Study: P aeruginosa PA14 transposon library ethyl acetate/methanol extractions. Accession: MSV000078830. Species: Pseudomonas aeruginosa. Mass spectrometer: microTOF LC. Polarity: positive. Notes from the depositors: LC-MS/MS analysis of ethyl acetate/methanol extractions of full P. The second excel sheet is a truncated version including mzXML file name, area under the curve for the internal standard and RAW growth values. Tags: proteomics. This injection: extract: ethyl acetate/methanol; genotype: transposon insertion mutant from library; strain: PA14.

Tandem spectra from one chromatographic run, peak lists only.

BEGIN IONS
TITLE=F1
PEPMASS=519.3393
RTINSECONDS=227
116.0742 2
135.0009 2
159.0670 5
160.0794 3
172.0818 3
200.1019 3
258.1559 13
260.1662 100
261.1707 20
275.1635 2
321.0909 2
377.1798 2
382.0856 2
410.1568 2
END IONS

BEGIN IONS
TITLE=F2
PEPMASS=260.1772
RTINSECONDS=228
130.0675 8
146.0607 14
147.0689 21
148.0720 6
158.0623 18
159.0701 100
160.0735 14
162.0565 23
172.0777 37
175.0647 90
176.0678 19
186.0923 49
188.0712 16
189.0772 6
END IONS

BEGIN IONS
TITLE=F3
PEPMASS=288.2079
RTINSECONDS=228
158.0623 9
159.0695 33
160.0758 18
172.0748 21
175.0624 8
183.0652 6
184.0775 15
185.0863 16
186.0873 7
198.0917 14
200.1050 6
270.1864 100
271.1931 24
286.1823 20
END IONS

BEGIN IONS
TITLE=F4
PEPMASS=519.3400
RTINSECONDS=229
104.0486 2
159.0808 3
162.0552 4
174.0662 2
195.1554 2
198.0854 2
258.1484 13
259.1822 2
260.1653 100
261.1685 12
262.1723 2
264.1417 2
297.1344 2
399.0657 2
END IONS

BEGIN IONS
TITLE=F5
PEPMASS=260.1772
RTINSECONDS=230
146.0602 15
147.0688 19
158.0601 28
159.0690 95
162.0564 30
172.0762 33
175.0644 100
176.0693 20
183.0687 14
184.0774 16
186.0909 49
188.0727 20
198.0928 17
258.1535 13
END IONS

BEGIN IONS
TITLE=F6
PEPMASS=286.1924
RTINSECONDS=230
158.0596 97
159.0662 83
173.0832 28
175.0612 39
176.0731 34
183.0770 24
184.0806 85
185.0786 49
186.0598 40
188.0699 34
198.0908 78
199.1016 48
212.0999 37
270.1868 100
END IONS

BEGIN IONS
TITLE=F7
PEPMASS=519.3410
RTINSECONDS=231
159.0708 4
162.0608 4
174.0574 2
202.0989 1
219.0598 1
242.1485 1
258.1524 11
259.1507 2
260.1659 100
261.1692 12
262.1804 2
277.1751 2
284.6858 2
463.1163 2
END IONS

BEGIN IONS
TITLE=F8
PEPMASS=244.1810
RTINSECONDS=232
130.0668 4
158.0652 5
159.0693 100
160.0743 19
161.0791 3
168.0834 13
169.0857 3
172.0763 44
173.0810 9
184.0764 73
185.0832 37
186.0861 9
198.0938 6
242.1554 49
END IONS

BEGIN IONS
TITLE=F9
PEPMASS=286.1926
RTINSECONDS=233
159.0675 98
162.0550 35
172.0764 53
174.0570 23
175.0645 66
184.0757 69
185.0833 21
198.0880 100
203.1058 21
210.0931 22
217.1017 28
224.0979 20
270.1829 62
284.1977 33
END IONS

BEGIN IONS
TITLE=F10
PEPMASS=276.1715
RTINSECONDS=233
146.0582 18
147.0652 10
159.0693 18
160.0648 11
162.0551 16
172.0782 11
175.0635 100
178.0491 8
186.0993 15
188.0742 28
189.0733 11
193.0588 11
202.0845 9
274.1830 54
END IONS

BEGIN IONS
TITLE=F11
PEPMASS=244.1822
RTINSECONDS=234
130.0659 4
145.0497 2
146.0612 3
158.0628 3
159.0692 100
160.0729 14
172.0754 42
173.0807 9
174.0858 2
184.0772 4
185.0829 3
186.0815 2
242.1533 3
END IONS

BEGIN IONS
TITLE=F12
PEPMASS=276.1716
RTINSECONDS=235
147.0686 20
158.0607 15
159.0713 30
162.0562 13
175.0619 100
176.0643 13
184.0700 13
187.0918 14
188.0683 23
191.0623 50
192.0592 21
202.0861 25
210.0961 17
274.1844 67
END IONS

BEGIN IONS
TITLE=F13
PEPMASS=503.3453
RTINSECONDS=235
159.0733 2
183.1544 2
184.0959 2
186.0905 4
212.0873 2
242.1646 4
244.1702 100
245.1732 20
258.1779 3
260.1648 19
261.1692 9
283.2567 2
315.0981 3
329.1230 2
END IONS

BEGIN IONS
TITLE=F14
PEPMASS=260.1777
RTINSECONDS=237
133.0525 4
146.0610 14
147.0688 22
158.0603 10
159.0691 54
160.0726 6
162.0558 17
172.0773 17
173.0831 4
175.0651 100
176.0684 11
186.0920 23
188.0724 22
189.0786 6
END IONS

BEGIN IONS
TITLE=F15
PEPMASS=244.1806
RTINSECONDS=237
92.0617 3
130.0658 4
147.0563 3
159.0683 100
160.0748 18
172.0769 33
173.0859 10
175.0660 4
184.0801 16
185.0836 5
186.0602 10
187.0975 3
202.0915 4
242.1544 15
END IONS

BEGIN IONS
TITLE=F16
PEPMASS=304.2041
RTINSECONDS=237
146.0608 6
159.0680 23
160.0738 8
162.0548 6
172.0778 12
175.0618 5
176.0706 10
184.0779 17
198.0915 16
199.0876 6
212.1114 6
286.1831 100
287.1851 31
302.1747 9
END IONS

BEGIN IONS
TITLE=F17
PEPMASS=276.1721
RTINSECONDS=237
147.0662 15
148.0551 8
158.0531 8
159.0713 35
160.0709 10
162.0528 11
172.0746 13
174.0629 11
175.0649 56
188.0743 16
202.0932 13
214.1238 9
234.1614 8
274.1801 100
END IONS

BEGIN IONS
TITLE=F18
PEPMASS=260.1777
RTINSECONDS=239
130.0684 4
146.0611 5
147.0691 5
158.0629 13
159.0711 100
160.0733 10
162.0567 17
172.0780 25
173.0832 5
175.0653 28
176.0704 7
186.0934 33
187.0953 4
188.0729 6
END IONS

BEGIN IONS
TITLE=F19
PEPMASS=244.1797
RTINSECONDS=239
118.0672 4
130.0696 7
159.0706 100
160.0708 15
167.0652 5
172.0776 22
173.0791 4
175.0683 5
184.0740 6
185.0775 8
186.0615 5
200.1105 6
238.9359 7
242.1546 5
END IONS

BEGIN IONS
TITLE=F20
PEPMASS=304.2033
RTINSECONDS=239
146.0634 11
159.0645 9
172.0786 5
174.0576 7
175.0622 34
176.0761 6
186.0589 7
188.0696 9
199.1109 5
202.0972 5
284.1727 8
286.1836 100
287.1903 18
302.1765 7
END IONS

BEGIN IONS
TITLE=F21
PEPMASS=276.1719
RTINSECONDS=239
146.0642 9
147.0658 18
159.0674 31
160.0791 9
162.0600 26
172.0786 12
173.0835 8
175.0654 100
176.0669 14
178.0496 11
200.1105 11
202.0840 14
273.2068 8
274.1851 71
END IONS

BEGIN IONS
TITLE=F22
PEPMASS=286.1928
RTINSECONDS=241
81.0721 16
146.0578 14
159.0697 50
160.0766 14
172.0782 62
174.0537 15
175.0614 48
183.0651 25
184.0775 100
185.0838 47
198.0914 77
199.0954 32
200.0699 24
240.1339 17
END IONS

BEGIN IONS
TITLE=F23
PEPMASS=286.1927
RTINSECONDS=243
158.0589 20
159.0698 77
172.0759 45
175.0616 44
176.0661 27
183.0666 22
184.0764 100
185.0853 34
186.0634 32
188.0656 16
198.0916 80
199.0968 21
240.1404 28
284.2075 13
END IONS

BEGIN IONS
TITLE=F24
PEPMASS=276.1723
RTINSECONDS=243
146.0578 18
147.0623 9
159.0665 22
160.0730 7
162.0566 6
172.0750 7
175.0635 100
176.0649 14
188.0701 10
189.0825 7
202.0878 14
230.1146 8
273.2087 5
274.1833 70
END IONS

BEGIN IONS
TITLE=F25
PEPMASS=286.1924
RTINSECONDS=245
158.0610 26
159.0680 77
162.0547 39
172.0779 36
175.0628 40
183.0658 37
184.0750 89
185.0819 38
186.0824 39
198.0905 100
199.0986 28
200.0744 39
212.1097 40
284.2011 28
END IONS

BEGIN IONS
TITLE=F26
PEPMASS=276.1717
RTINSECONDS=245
132.0414 7
146.0599 13
159.0722 21
160.0648 12
162.0547 16
175.0621 89
176.0638 20
178.0517 8
186.0891 22
188.0722 23
189.0776 8
202.0865 10
273.2022 7
274.1797 100
END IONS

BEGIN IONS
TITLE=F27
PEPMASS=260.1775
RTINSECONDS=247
130.0657 2
146.0613 16
147.0683 21
148.0726 2
158.0618 2
159.0685 4
174.0540 2
175.0643 100
176.0687 11
186.0598 4
188.0724 17
189.0773 8
202.0859 2
258.1774 4
END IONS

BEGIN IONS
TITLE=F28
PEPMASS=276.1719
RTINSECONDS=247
146.0584 6
147.0670 11
159.0720 16
160.0691 8
162.0542 4
172.0734 5
175.0627 71
176.0627 5
186.0946 7
188.0732 13
189.0763 9
202.0884 14
273.2047 7
274.1811 100
END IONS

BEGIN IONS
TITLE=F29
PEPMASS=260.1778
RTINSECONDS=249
130.0674 1
133.0546 2
146.0620 15
147.0694 23
148.0727 2
159.0679 1
174.0562 2
175.0654 100
176.0687 11
186.0573 2
188.0719 20
189.0767 6
202.0872 2
258.1819 2
END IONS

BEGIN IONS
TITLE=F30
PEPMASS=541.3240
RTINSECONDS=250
188.0695 7
212.1522 10
228.1234 8
253.2226 8
270.1788 9
271.1980 10
272.2009 11
282.1454 100
283.1548 10
284.1920 14
285.2018 7
286.1835 36
295.2024 8
424.4647 6
END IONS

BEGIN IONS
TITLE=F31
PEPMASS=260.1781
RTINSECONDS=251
130.0656 1
133.0537 2
146.0621 15
147.0694 19
148.0731 3
159.0675 2
172.0765 2
174.0552 2
175.0655 100
176.0683 10
186.0568 3
188.0726 18
189.0761 6
258.1818 4
END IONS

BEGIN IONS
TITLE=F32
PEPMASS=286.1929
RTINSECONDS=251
158.0631 26
159.0684 76
160.0741 23
162.0549 30
172.0762 32
183.0714 32
184.0764 86
185.0860 28
186.0918 39
198.0932 100
199.0966 22
212.1088 20
268.1677 21
284.2032 24
END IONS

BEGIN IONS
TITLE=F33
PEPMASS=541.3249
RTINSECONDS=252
186.0845 9
270.1835 100
271.1891 19
272.2013 50
273.1966 8
276.0408 9
282.1425 13
286.1914 18
310.2406 9
318.2860 8
332.1602 12
387.2726 15
395.2410 8
399.1920 10
END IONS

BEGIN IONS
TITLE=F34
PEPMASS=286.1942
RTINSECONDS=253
159.0700 63
162.0559 19
172.0766 25
175.0637 21
183.0712 18
184.0777 100
185.0826 18
186.0870 16
198.0931 64
199.0987 16
200.0730 21
212.1089 14
240.1386 14
284.2027 20
END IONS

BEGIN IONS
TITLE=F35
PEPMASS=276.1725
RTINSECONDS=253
146.0639 10
147.0706 11
159.0700 12
160.0657 4
162.0542 6
173.0837 4
175.0630 92
176.0677 13
186.0933 4
188.0717 15
202.0889 15
230.1202 5
273.2055 11
274.1838 100
END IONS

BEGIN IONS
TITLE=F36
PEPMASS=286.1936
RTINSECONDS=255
146.0630 17
158.0613 29
159.0695 98
162.0566 31
172.0791 44
175.0637 21
183.0677 20
184.0775 100
185.0844 33
186.0876 27
198.0929 97
199.0978 20
212.1071 21
240.1420 17
END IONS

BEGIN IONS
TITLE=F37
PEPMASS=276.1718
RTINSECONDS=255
146.0627 5
147.0683 6
158.0620 6
159.0688 29
160.0733 8
162.0544 11
172.0771 5
175.0641 38
176.0711 10
186.0952 10
188.0728 7
202.0906 8
273.2067 9
274.1846 100
END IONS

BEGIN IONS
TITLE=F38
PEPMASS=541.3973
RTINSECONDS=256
184.0788 4
185.0858 4
198.0775 2
253.9335 4
258.1869 3
270.1871 100
271.1864 6
272.2009 59
273.2080 8
274.1839 7
284.2127 3
286.1815 19
326.1465 3
481.1906 3
END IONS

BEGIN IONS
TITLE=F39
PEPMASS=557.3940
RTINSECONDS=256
159.0562 6
160.0788 11
263.1473 7
270.1881 96
271.1888 25
272.2002 75
273.2062 12
274.1789 10
284.2103 7
286.1819 100
287.1878 29
288.1999 44
289.2066 7
312.9522 6
END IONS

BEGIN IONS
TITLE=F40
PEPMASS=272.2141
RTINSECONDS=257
130.0693 3
158.0615 6
159.0702 94
160.0738 10
168.0816 11
172.0771 51
173.0825 11
175.0624 6
184.0786 100
185.0834 46
186.0894 22
198.0926 8
199.0987 4
270.1896 88
END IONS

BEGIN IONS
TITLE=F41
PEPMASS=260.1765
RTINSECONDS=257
130.0672 4
146.0628 19
147.0692 15
174.0536 5
175.0634 88
176.0680 17
177.0679 3
186.0562 100
187.0609 12
188.0731 20
189.0798 10
200.0708 10
202.0891 6
258.1499 76
END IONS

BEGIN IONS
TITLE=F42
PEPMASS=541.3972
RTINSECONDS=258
184.0827 2
185.0816 3
186.0823 2
198.0867 3
270.1889 100
271.1927 28
272.2038 66
273.2009 13
274.1868 4
286.1825 4
287.1790 2
288.1988 2
443.8024 2
478.2315 2
END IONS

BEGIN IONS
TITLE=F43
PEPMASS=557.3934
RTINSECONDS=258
197.2085 7
270.1903 77
271.1853 12
272.2027 100
273.2070 20
283.2790 10
284.2025 16
285.1979 7
286.1840 99
287.1873 12
288.1985 39
289.9805 8
351.2712 10
397.9453 7
END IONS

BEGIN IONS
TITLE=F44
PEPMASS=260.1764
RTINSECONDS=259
133.0523 5
146.0584 16
147.0690 22
174.0557 12
175.0637 100
176.0696 12
186.0568 99
187.0591 16
188.0715 20
189.0732 10
200.0717 14
201.0777 5
202.0834 14
258.1503 48
END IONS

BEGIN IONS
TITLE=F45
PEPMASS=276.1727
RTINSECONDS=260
146.0599 8
147.0693 8
159.0713 8
160.0727 22
161.0713 7
172.0798 7
173.0813 9
175.0646 56
176.0650 13
188.0737 16
189.0779 6
202.0862 10
273.2055 33
274.1880 100
END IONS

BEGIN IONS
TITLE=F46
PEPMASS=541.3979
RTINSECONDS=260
184.0703 3
226.0970 2
230.2082 2
268.1782 4
270.1881 100
271.1918 18
272.2024 80
273.2015 11
286.1829 3
382.1466 2
395.4566 1
477.7433 1
533.4042 2
535.2902 2
END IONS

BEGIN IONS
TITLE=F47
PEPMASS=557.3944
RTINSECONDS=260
120.0562 5
168.0800 4
198.0866 4
270.1880 90
271.1909 27
272.2038 100
273.2035 10
284.2106 7
284.7074 4
285.2052 6
286.1798 74
287.1815 28
288.1991 42
289.1996 7
END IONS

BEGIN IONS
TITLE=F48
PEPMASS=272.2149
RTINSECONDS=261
145.0549 2
158.0608 3
159.0701 100
160.0738 12
168.0826 10
172.0779 59
173.0828 12
175.0647 3
183.0696 2
184.0778 84
185.0846 41
186.0907 19
198.0926 6
270.1889 77
END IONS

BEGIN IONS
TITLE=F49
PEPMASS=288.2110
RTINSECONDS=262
158.0613 19
159.0690 100
160.0724 12
162.0556 36
172.0772 43
173.0823 11
175.0639 22
183.0694 10
184.0777 29
185.0813 10
186.0894 45
188.0744 8
198.0929 31
286.1818 68
END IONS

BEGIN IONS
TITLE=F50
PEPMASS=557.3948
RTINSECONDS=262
162.0527 7
185.0863 7
199.1016 4
270.1892 100
271.1899 21
272.2021 92
273.2031 9
284.2047 12
286.1833 62
287.1880 18
288.1978 67
289.2041 14
395.8748 5
396.0778 5
END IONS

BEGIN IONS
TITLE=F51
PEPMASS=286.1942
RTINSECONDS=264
158.0614 33
159.0692 100
162.0555 35
172.0764 42
175.0636 22
176.0717 14
183.0703 25
184.0770 94
185.0826 25
186.0875 29
198.0936 94
199.0968 16
212.1101 14
240.1400 17
END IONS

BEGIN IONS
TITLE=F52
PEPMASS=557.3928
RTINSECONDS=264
159.0749 2
172.0643 2
244.1664 2
270.1878 70
271.1928 14
272.2031 67
273.2047 11
284.2078 7
286.1826 100
287.1829 21
288.1960 33
289.2040 2
342.2971 2
445.9263 3
END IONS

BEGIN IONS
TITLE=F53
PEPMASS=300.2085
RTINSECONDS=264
130.0621 8
132.0616 5
147.0717 7
158.0575 11
159.0714 45
160.0736 7
172.0827 26
173.0795 13
175.0702 8
176.0759 5
183.0695 5
188.0699 9
284.1913 6
298.2220 100
END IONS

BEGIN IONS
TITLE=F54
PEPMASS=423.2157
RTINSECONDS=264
153.9608 65
292.9977 75
305.0085 50
307.0156 100
310.2407 80
351.9641 72
353.1370 55
END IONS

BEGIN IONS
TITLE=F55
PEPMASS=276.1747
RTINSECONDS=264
146.0617 6
147.0673 6
148.0686 2
159.0709 2
160.0713 4
161.0818 3
173.0832 2
175.0634 38
176.0690 6
188.0712 14
189.0764 3
200.1121 2
273.2061 20
274.1852 100
END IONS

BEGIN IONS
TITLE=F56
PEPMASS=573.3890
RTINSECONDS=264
159.0675 2
198.0936 2
272.2137 2
284.1981 2
285.2024 3
286.1824 100
287.1870 15
288.1957 32
289.2006 7
290.0128 2
298.2091 1
300.1922 1
440.1704 2
517.3477 2
END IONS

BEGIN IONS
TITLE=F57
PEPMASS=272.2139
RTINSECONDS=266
158.0611 3
159.0699 92
160.0732 14
168.0839 8
172.0770 54
173.0823 13
175.0643 10
184.0774 85
185.0841 53
186.0900 17
187.0943 3
188.0737 3
198.0922 4
270.1884 100
END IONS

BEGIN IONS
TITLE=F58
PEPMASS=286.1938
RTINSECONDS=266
158.0616 25
159.0686 100
160.0746 12
162.0561 32
172.0763 40
175.0645 22
183.0677 9
184.0768 33
185.0819 10
186.0912 35
188.0719 10
198.0925 46
199.0981 9
284.2037 12
END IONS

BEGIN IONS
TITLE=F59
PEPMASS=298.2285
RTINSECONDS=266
158.0609 18
159.0670 100
160.0810 14
172.0780 69
173.0807 43
177.0686 6
183.0703 9
184.0759 22
185.0834 8
197.0807 12
199.0953 8
210.0932 17
216.0755 6
296.2049 28
END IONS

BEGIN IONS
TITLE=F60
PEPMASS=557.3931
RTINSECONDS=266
200.8502 5
224.9290 3
228.1429 4
270.1856 100
271.1871 6
272.2021 100
273.2024 18
284.2025 11
286.1813 69
287.1845 8
288.1983 82
289.2048 13
298.2112 6
385.8562 5
END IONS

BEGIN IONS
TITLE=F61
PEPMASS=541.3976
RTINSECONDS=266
159.0682 2
188.0785 2
210.8639 1
270.1863 98
271.0784 1
271.1920 19
272.2012 100
273.2055 12
306.8478 1
341.7428 2
351.8802 2
353.9398 2
383.1938 2
395.4690 1
END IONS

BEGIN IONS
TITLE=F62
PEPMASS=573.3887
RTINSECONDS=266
162.0563 7
164.9951 6
186.0962 7
272.1972 20
273.2073 10
285.2021 5
286.1847 70
288.1957 100
289.2016 12
290.2081 5
299.2248 9
387.4731 6
425.0827 6
571.1627 6
END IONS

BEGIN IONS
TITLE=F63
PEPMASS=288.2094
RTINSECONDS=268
158.0628 11
159.0688 100
160.0724 18
162.0558 28
172.0770 31
175.0633 30
176.0712 10
184.0775 13
186.0903 48
187.0961 6
188.0701 10
198.0914 8
270.1864 5
286.1813 33
END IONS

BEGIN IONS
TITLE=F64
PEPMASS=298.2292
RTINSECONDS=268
130.0675 5
145.0531 7
158.0585 8
159.0685 84
160.0727 24
172.0762 100
173.0833 24
184.0737 6
185.0813 10
186.0869 5
198.0888 11
210.0889 6
212.1092 5
296.2012 17
END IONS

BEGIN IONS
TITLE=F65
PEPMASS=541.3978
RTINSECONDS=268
185.0858 2
270.1870 100
271.1900 19
272.2013 53
273.2036 4
END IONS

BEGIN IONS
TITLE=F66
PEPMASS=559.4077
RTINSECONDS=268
186.0904 4
270.1856 100
271.1873 18
272.2027 64
273.2013 13
285.1988 4
286.1756 7
288.1954 81
289.2019 18
292.1698 11
293.1798 3
310.1727 3
340.9886 3
544.5312 4
END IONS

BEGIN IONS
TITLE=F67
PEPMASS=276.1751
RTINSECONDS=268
146.0627 7
147.0704 11
159.0679 8
160.0738 9
161.0774 4
172.0748 5
173.0824 4
174.0822 9
175.0645 37
176.0671 10
188.0711 12
273.2051 43
274.1861 100
276.1785 4
END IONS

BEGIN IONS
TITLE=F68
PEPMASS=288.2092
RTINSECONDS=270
146.0605 7
147.0723 11
158.0600 13
159.0691 100
160.0744 15
162.0558 34
172.0767 31
175.0646 45
176.0730 7
186.0903 39
188.0728 12
214.1270 7
270.1848 8
286.1829 26
END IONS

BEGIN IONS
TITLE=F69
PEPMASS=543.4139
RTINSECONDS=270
185.0826 1
270.1875 36
271.1909 9
272.2040 100
273.2065 18
274.2071 2
END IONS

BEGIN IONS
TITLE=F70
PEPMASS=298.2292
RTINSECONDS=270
158.0620 12
159.0690 98
160.0735 23
172.0764 100
173.0843 33
176.0722 9
184.0751 21
185.0846 10
186.0916 12
188.0728 9
198.0937 31
199.0981 9
212.1059 10
296.2031 29
END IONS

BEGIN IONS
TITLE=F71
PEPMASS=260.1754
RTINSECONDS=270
119.0780 8
133.0522 8
146.0579 15
147.0680 20
159.0723 6
172.0783 5
174.0910 7
175.0645 100
176.0699 48
177.0725 5
186.0585 28
187.0607 8
188.0741 11
189.0852 18
END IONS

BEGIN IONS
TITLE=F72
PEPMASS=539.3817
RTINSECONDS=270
159.0703 1
184.0875 1
185.0887 5
186.0928 2
240.8470 1
270.1880 100
271.1889 14
272.2030 90
273.2057 6
279.2057 1
288.2084 1
310.0721 1
451.0693 1
495.0682 1
END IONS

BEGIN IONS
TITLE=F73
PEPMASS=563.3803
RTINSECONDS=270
201.1123 6
270.1872 8
272.2027 100
273.2076 51
274.2074 9
288.1979 46
289.1996 54
291.1319 6
292.1685 20
294.1858 87
295.1809 7
296.2050 13
298.2255 9
310.2068 8
END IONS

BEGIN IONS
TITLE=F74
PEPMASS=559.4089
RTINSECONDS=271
69.0702 2
159.0642 2
163.1092 2
270.1873 28
271.1927 9
272.2036 100
273.2052 17
285.1977 2
286.1938 3
287.1787 3
288.1985 53
289.2020 7
292.1701 2
311.2518 2
END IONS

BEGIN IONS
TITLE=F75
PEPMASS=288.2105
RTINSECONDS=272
144.0458 3
158.0626 10
159.0705 100
160.0737 8
162.0561 20
172.0777 25
173.0836 3
175.0640 16
176.0712 5
186.0928 29
188.0733 5
200.1090 4
270.1865 6
286.1854 5
END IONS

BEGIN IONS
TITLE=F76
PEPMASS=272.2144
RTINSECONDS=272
158.0650 3
159.0700 100
160.0747 9
168.0820 9
169.0829 3
172.0780 55
173.0834 13
175.0655 3
184.0777 59
185.0841 42
186.0890 16
187.0968 2
198.0930 4
270.1888 74
END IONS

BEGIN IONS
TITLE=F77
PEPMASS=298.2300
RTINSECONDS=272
158.0600 5
159.0693 85
160.0745 14
172.0765 100
173.0825 21
183.0712 4
184.0809 12
186.0922 12
196.0808 5
198.0960 12
199.1004 4
210.0911 7
224.1173 3
296.2043 24
END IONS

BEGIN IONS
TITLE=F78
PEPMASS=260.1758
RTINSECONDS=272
146.0525 6
147.0713 28
159.0694 6
161.0481 7
162.0527 6
174.0490 6
175.0648 100
176.0692 16
180.0794 7
186.0612 12
188.0734 25
189.0824 12
202.0899 5
258.1505 15
END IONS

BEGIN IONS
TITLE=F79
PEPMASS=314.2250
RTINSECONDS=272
146.0660 16
159.0706 100
160.0740 19
162.0580 29
172.0760 54
175.0633 20
176.0751 18
184.0781 37
185.0802 18
188.0731 17
196.0740 19
198.0952 17
210.0947 19
312.2048 17
END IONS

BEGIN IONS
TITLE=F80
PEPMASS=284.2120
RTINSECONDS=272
130.0621 11
146.0612 29
147.0700 20
159.0700 100
162.0584 24
172.0755 42
174.0545 22
175.0647 81
184.0751 38
186.0592 78
188.0734 27
198.0892 17
214.0954 12
270.1869 12
END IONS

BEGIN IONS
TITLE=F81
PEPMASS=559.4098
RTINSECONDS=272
169.1394 2
172.0816 2
261.1144 2
270.1870 45
271.1891 9
272.2034 100
273.2068 15
274.2087 2
285.2024 2
286.2260 2
288.1989 92
289.2003 18
298.2225 3
364.1460 2
END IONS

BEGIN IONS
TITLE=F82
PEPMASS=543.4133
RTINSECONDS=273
163.1093 11
172.0700 11
181.0130 10
214.1162 7
270.1865 91
271.1970 17
271.9996 7
272.2036 100
273.1996 31
286.1612 9
288.2017 14
289.2033 7
371.1738 7
503.3225 11
END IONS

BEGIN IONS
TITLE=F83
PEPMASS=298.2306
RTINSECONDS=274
158.0584 5
159.0695 84
160.0732 15
172.0768 100
173.0828 26
183.0691 5
184.0786 16
185.0799 4
186.0928 10
198.0928 9
199.0985 7
210.0925 8
226.1240 4
296.2014 21
END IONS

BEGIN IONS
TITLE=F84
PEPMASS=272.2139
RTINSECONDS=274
159.0692 99
160.0750 13
168.0837 6
172.0776 76
173.0823 14
174.0897 6
175.0637 7
184.0774 82
185.0840 45
186.0864 13
188.0744 6
198.0905 3
200.1097 4
270.1872 100
END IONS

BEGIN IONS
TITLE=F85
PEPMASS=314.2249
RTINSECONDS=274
158.0597 27
159.0692 100
160.0724 22
172.0766 59
175.0612 41
176.0729 31
183.0696 33
184.0797 71
185.0832 43
186.0908 23
188.0735 22
196.0816 21
198.0906 33
199.0977 18
END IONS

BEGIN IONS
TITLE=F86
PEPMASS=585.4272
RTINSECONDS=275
159.0722 7
172.0800 10
211.0861 4
270.1795 4
272.2013 11
288.1985 48
289.2041 3
296.1982 11
297.1965 4
298.2169 100
299.2225 20
301.2238 3
349.2782 6
463.2257 6
END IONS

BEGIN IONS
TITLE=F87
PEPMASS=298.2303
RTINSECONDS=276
158.0613 3
159.0684 89
160.0734 13
172.0771 100
173.0805 16
183.0662 3
184.0753 8
185.0833 6
186.0920 9
198.0909 6
199.0974 5
200.1066 4
210.0948 4
296.2010 22
END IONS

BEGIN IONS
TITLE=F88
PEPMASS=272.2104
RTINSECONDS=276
146.0618 6
159.0683 51
160.0750 13
168.0830 10
172.0776 41
173.0846 8
175.0650 18
184.0760 53
185.0826 40
186.0636 24
187.1047 5
188.0756 6
200.0770 6
270.1861 100
END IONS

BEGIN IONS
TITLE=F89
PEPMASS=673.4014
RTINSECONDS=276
109.1078 11
185.0827 13
211.1333 19
293.1464 11
315.1077 100
332.1589 13
335.1396 11
340.3055 11
381.2630 82
453.3313 13
503.2345 29
504.2790 13
527.3118 35
552.2024 15
END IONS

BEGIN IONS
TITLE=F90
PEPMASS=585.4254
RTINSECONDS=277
159.0678 6
270.1862 5
272.2057 5
278.8321 5
286.2124 5
288.1973 14
296.1979 17
297.1989 6
298.2174 100
299.2210 16
300.2018 10
314.2108 5
315.2557 3
496.2240 3
END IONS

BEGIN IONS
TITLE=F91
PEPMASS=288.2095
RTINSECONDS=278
146.0614 15
147.0676 16
159.0684 15
160.0737 3
172.0760 5
174.0531 3
175.0641 100
176.0660 15
186.0578 25
188.0717 28
189.0790 8
200.0823 3
202.0867 5
286.1883 30
END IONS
